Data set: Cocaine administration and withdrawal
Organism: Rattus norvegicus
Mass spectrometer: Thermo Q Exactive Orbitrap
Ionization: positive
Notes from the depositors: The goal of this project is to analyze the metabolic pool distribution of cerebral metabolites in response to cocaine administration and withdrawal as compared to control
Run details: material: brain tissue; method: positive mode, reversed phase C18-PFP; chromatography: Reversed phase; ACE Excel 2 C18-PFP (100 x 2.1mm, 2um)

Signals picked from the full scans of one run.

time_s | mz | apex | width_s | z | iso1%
372 | 282.7 | 2.6e5 | 14 | 1 | 12
375 | 186.9 | 3.1e5 | 9 | - | -
375 | 196.8 | 4.5e5 | 11 | - | -
375 | 212.7 | 1.7e5 | 8 | - | -
375 | 153.1 | 1.6e5 | 6 | - | -
376 | 204.7 | 3.4e5 | 3 | - | -
376 | 165.0 | 3.2e5 | 12 | - | -
376 | 180.3 | 2.3e5 | 10 | - | -
377 | 181.0 | 5.4e5 | 19 | - | -
377 | 139.1 | 2.7e5 | 5 | - | -
377 | 125.1 | 2.1e5 | 6 | 1 | 10
377 | 198.1 | 1.3e5 | 20 | - | -
378 | 182.0 | 3.7e5 | 5 | 1 | 16
378 | 96.1 | 2.5e5 | 6 | - | -
379 | 195.2 | 2.5e5 | 17 | - | -
379 | 194.0 | 1.3e5 | 11 | - | -
380 | 195.8 | 1.9e6 | 8 | - | -
380 | 164.2 | 1.5e5 | 12 | - | -
382 | 96.8 | 1.3e6 | 13 | - | -
391 | 209.8 | 1.7e5 | 35 | - | -
